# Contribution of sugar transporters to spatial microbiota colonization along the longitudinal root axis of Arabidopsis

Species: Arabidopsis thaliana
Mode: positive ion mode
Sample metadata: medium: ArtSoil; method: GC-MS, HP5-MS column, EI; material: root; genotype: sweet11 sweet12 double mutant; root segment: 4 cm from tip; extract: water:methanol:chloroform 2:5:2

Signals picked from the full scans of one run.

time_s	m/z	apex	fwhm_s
520	205.1	1.4e5	2
520	117.0	5.5e4	2
520	177.0	3.5e4	2
520	132.1	1.8e4	1
520	163.0	1.7e4	1
520	87.0	1.3e4	2
520	107.0	1.1e4	2
520	116.0	9.3e3	2
520	104.0	8.8e3	2
520	299.1	8.0e6	2
520	314.1	1.8e6	1
520	73.1	1.2e6	2
520	283.0	5.4e5	1
520	207.0	4.3e5	2
520	133.0	3.1e5	1
520	193.0	3.0e5	1
520	191.0	2.4e5	2
520	211.0	2.1e5	2
520	225.0	2.1e5	2
520	135.0	1.1e5	1
520	131.0	8.8e4	2
520	189.0	7.1e4	1
520	269.0	6.9e4	1
520	151.0	6.6e4	2
520	227.0	6.4e4	2
520	221.1	5.9e4	2
520	115.0	4.7e4	1
520	119.0	4.5e4	1
520	180.9	4.1e4	1
520	77.0	3.6e4	3
520	179.0	3.3e4	2
520	121.0	2.9e4	2
520	165.0	2.8e4	2
520	253.0	2.8e4	2
520	267.0	2.7e4	2
520	255.0	2.4e4	1
520	105.0	2.1e4	1
520	166.9	1.5e4	2
520	61.0	1.2e4	2
520	197.0	1.2e4	1
520	178.0	1.1e4	2
520	85.0	9.9e3	2
520	145.0	9.8e3	1
520	239.0	9.6e3	2
520	89.0	9.2e3	2
523	130.0	1.6e4	2
523	146.1	1.4e4	1
524	173.0	2.5e4	1
524	131.0	2.2e4	2
524	129.0	1.4e4	1
524	101.0	1.0e4	2
528	183.0	1.5e4	1
532	158.1	3.7e4	1
532	117.0	1.4e4	2
532	219.1	8.5e3	2
535	142.1	1.1e4	1
542	174.1	5.2e4	1
542	248.1	1.0e4	2
542	247.1	1.5e4	1
546	341.0	9.3e4	2
546	73.1	5.2e4	2
546	429.1	4.4e4	2
546	325.0	2.0e4	2
546	431.1	1.4e4	2
549	131.1	1.3e4	2
560	184.0	1.7e4	2
561	241.1	9.4e3	1
567	221.1	1.1e4	1
571	215.1	3.9e4	1
571	132.0	1.2e4	2
571	73.1	5.2e4	2
571	145.1	3.8e5	2
571	115.1	3.7e5	2
571	97.1	3.4e5	1
571	127.1	2.1e5	2
571	129.1	1.5e5	1
571	69.1	1.1e5	2
571	111.1	8.7e4	1
571	128.1	7.3e4	2
571	109.1	6.9e4	2
571	72.1	4.7e4	2
571	71.1	4.5e4	2
571	83.1	3.4e4	2
571	87.1	2.9e4	2
571	201.2	2.6e4	1
571	85.1	2.3e4	2
571	114.1	2.2e4	2
571	84.1	2.2e4	2
571	95.1	1.6e4	2
571	110.1	1.5e4	2
571	70.1	1.5e4	2
571	96.1	1.4e4	1
571	82.1	1.1e4	2
576	193.0	1.3e4	1
576	204.1	1.8e5	1
576	73.1	7.6e4	2
576	188.1	1.9e4	1
576	278.1	1.4e4	1
576	133.0	8.6e3	2
576	218.1	1.1e5	1
576	100.1	2.2e4	1
576	207.0	1.1e4	2
576	306.1	8.4e3	1
579	156.1	2.6e4	2
583	141.1	1.2e4	2
590	145.1	9.6e3	2
590	201.1	2.2e4	1
594	218.1	9.0e4	2
594	219.1	8.6e4	2
594	73.1	8.0e4	2
594	117.1	4.9e4	2
594	291.1	3.5e4	2
594	101.1	2.1e4	2
594	129.0	1.2e4	2
594	100.0	1.1e4	2
594	293.1	8.5e3	1
594	292.1	2.3e4	2
594	128.1	1.6e4	2
595	71.1	2.2e4	2
595	85.1	1.7e4	1
600	221.1	4.8e4	2
600	281.0	2.0e4	2
600	355.0	1.1e4	2
600	267.0	1.0e4	2
602	72.1	9.7e3	2
602	201.2	2.6e4	2
602	145.1	1.1e4	2
604	220.1	1.1e4	2
613	160.1	2.2e4	1
613	130.0	1.1e4	2
624	218.1	2.9e4	2
628	243.1	1.5e4	2
634	224.1	9.1e3	1
638	350.1	1.3e4	2
647	155.1	1.2e4	2
652	131.0	9.7e3	3
653	281.0	3.5e4	2
653	415.0	1.1e4	2
653	503.1	8.4e3	2
654	326.9	1.4e4	2
655	73.1	7.1e4	2
655	233.1	3.3e4	2
655	245.1	1.7e4	2
655	133.0	1.1e4	2
656	189.1	1.4e4	2
656	190.1	1.3e4	2
656	191.1	9.3e3	2
661	174.1	1.6e4	4
662	73.1	4.4e4	2
662	116.1	1.7e4	2
662	117.1	2.9e4	2
667	159.1	1.3e5	2
667	73.1	8.0e4	2
667	83.1	7.2e4	2
667	155.1	6.8e4	2
667	97.1	6.6e4	2
667	75.0	5.3e4	2
667	216.1	4.8e4	2
667	245.1	4.1e4	2
667	143.0	4.0e4	2
667	215.1	3.9e4	2
667	69.1	3.2e4	2
667	139.1	2.7e4	2
667	117.0	2.6e4	2
667	231.1	2.0e4	2
667	213.1	1.8e4	2
667	127.1	1.6e4	2
667	129.0	1.3e4	2
667	229.1	1.1e4	2
667	109.1	1.0e4	2
667	125.1	1.8e4	2
667	111.1	1.7e4	2
674	176.1	1.6e4	2
674	217.1	1.0e4	2
675	232.1	1.8e5	2
675	218.1	3.3e4	2
675	100.1	2.7e4	2
675	202.0	1.5e4	2
675	188.1	1.5e4	2
675	117.0	9.1e3	3
675	133.0	9.0e3	3
675	73.1	1.1e5	3
676	156.1	3.0e5	2
676	258.1	3.2e4	2
676	230.1	2.6e4	2
677	84.0	1.4e4	2
679	86.0	9.8e3	2
680	174.1	1.4e5	2
680	304.1	4.3e4	2
683	173.1	5.0e4	2
683	115.1	9.6e3	2
683	73.1	4.9e4	3
683	97.1	3.7e4	2
683	155.1	3.6e4	2
683	117.0	2.4e4	2
683	229.1	1.8e4	2
683	159.1	1.7e4	2
683	245.1	1.7e4	2
683	157.0	1.4e4	2
683	213.1	1.3e4	2
683	111.1	1.2e4	2
683	139.1	9.2e3	2
683	143.0	8.9e3	2
683	231.1	1.5e4	2
683	83.1	1.4e4	2
684	314.1	1.4e4	2
685	127.0	1.4e4	301
688	263.2	5.2e4	2
688	278.2	9.1e3	2
691	239.0	2.5e4	1
691	342.2	1.4e4	1
697	221.1	2.6e4	2
697	207.0	9.3e3	2
707	383.2	2.2e4	2
707	363.1	1.8e4	2
707	130.0	9.2e3	4
708	250.1	9.2e3	2
708	148.1	2.2e5	2
708	174.1	9.6e4	2
708	133.1	1.9e4	2
716	159.1	9.4e3	2
722	239.0	3.9e4	1
723	342.2	5.6e4	1
731	156.0	1.6e4	2
731	246.1	8.6e4	2
731	128.1	1.8e4	2
731	230.1	9.5e3	2
737	96.1	1.8e4	2
737	218.1	1.5e4	2
737	61.0	1.3e4	2
737	192.1	9.7e3	2
741	174.1	1.6e4	2
750	355.1	1.6e4	2
760	73.1	4.4e4	3
760	116.1	2.5e4	2
760	231.1	2.3e4	2
760	141.1	1.6e4	2
760	132.0	1.3e4	2
760	188.1	1.2e4	2
769	103.0	1.2e4	3
769	217.1	1.0e4	3
771	173.1	1.6e4	2
771	156.1	1.0e4	2
774	268.0	1.1e4	2
774	199.1	1.1e4	2
775	277.2	3.5e4	2
775	292.2	1.6e4	2
778	97.1	1.8e4	2
781	100.1	1.1e4	2
782	204.1	3.3e4	1
782	217.1	3.2e4	1
782	333.1	9.2e3	1
785	221.1	1.1e4	2
788	197.1	1.1e4	6
795	219.1	2.2e4	2
795	133.0	2.0e4	2
795	317.1	1.5e4	2
795	156.0	1.2e4	2
795	190.0	1.0e4	2
795	217.1	1.9e5	2
795	73.1	1.5e5	2
795	205.1	1.0e5	2
795	319.1	9.0e4	2
795	103.1	7.2e4	2
795	307.1	5.9e4	2
795	218.1	5.3e4	2
795	129.0	4.9e4	2
795	204.1	4.0e4	2
795	189.1	3.8e4	2
795	155.0	3.1e4	3
795	203.1	2.8e4	2
795	117.0	2.7e4	2
795	227.1	2.3e4	1
795	191.1	1.8e4	2
795	243.1	1.5e4	2
795	101.0	1.1e4	3
795	157.1	1.0e4	2
795	229.1	1.0e4	2
796	128.0	1.9e4	2
796	277.1	1.8e4	2
796	332.1	1.6e4	2
796	130.0	1.1e4	3
796	146.1	9.5e3	2
796	186.1	2.7e4	2
796	171.0	1.1e4	2
806	117.1	2.0e4	2
806	116.1	9.2e3	2
810	243.1	8.8e3	2
811	217.1	1.6e4	3
811	205.1	1.4e4	2
811	333.1	8.4e3	2
811	103.0	9.8e3	4
812	299.1	2.0e4	2
812	357.1	1.8e4	2
813	156.1	1.4e5	2
813	155.1	7.4e4	2
813	245.1	4.2e4	2
813	203.1	1.7e4	2
813	131.0	1.6e4	4
813	128.1	1.2e4	2
813	74.1	1.2e4	3
813	229.1	8.7e3	2
814	347.2	1.1e4	2
814	126.0	1.0e4	3
814	73.1	8.2e4	4
814	133.0	9.3e3	4
815	217.1	1.3e5	1
815	232.1	1.3e4	2
815	450.2	1.1e4	2
821	295.1	1.0e4	2
838	204.1	1.8e4	2
838	191.1	8.8e3	2
841	273.1	3.7e4	2
841	363.1	9.4e3	2
841	347.1	9.0e3	3
845	258.2	3.9e4	2
845	285.2	1.2e4	2
845	117.0	1.4e4	3
846	118.1	1.7e4	3
846	224.1	1.3e4	3
846	209.1	1.5e4	3
857	290.1	9.3e3	2
864	245.1	1.3e4	7
866	228.1	1.0e4	2
872	307.1	9.6e3	2
875	205.1	1.2e4	2
875	217.1	1.9e4	3
875	103.0	1.1e4	4
875	133.0	8.4e3	3
876	331.1	1.1e5	2
876	73.1	1.0e5	2
876	188.1	4.0e4	2
876	187.1	2.9e4	2
876	243.1	2.6e4	2
876	100.0	2.5e4	2
876	189.1	2.3e4	2
876	201.1	1.6e4	2
876	171.1	1.5e4	2
876	261.1	1.4e4	2
876	146.1	1.2e4	2
876	173.1	1.0e4	2
876	357.1	9.9e3	1
876	130.0	8.5e3	2
876	431.2	3.1e4	1
876	446.2	3.0e4	1
876	316.1	1.3e4	2
879	518.3	9.8e3	2
885	231.1	2.7e4	2
885	101.0	9.3e3	2
885	203.1	8.6e3	2
885	319.2	6.8e5	2
885	205.1	4.7e5	2
885	73.1	3.9e5	2
885	147.1	3.7e5	3
885	160.1	2.4e5	2
885	217.1	2.3e5	2
885	103.1	9.1e4	2
885	157.0	8.2e4	2
885	129.1	7.4e4	2
885	229.1	6.7e4	2
885	117.0	6.2e4	2
885	204.1	5.4e4	2
885	189.1	5.0e4	2
885	133.0	4.9e4	2
885	191.1	3.1e4	2
885	291.1	2.8e4	2
885	307.1	2.8e4	2
885	305.1	2.7e4	2
885	89.1	2.2e4	2
885	277.1	2.2e4	2
885	131.0	2.1e4	3
885	230.1	1.9e4	2
885	274.1	1.8e4	2
885	201.1	1.8e4	2
885	130.1	1.7e4	2
885	262.1	1.6e4	2
885	233.1	1.5e4	2
885	216.1	1.5e4	2
885	190.1	1.3e4	2
885	163.0	1.3e4	2
885	221.1	1.2e4	2
885	306.1	1.1e4	2
885	143.0	1.1e4	2
885	232.1	9.4e3	2
885	100.0	9.3e3	3
885	244.1	8.6e3	2
885	364.2	2.1e4	2
885	365.2	1.0e4	2
885	234.1	9.7e3	2
888	174.1	3.3e4	2
888	317.2	2.2e4	2
888	156.1	2.0e4	2
894	103.0	2.4e4	3
894	73.1	7.3e4	3
894	205.1	7.0e4	2
894	160.1	2.9e4	2
894	204.1	9.2e3	2
894	229.1	8.9e3	2
894	189.1	8.6e3	2
895	319.1	9.2e4	2
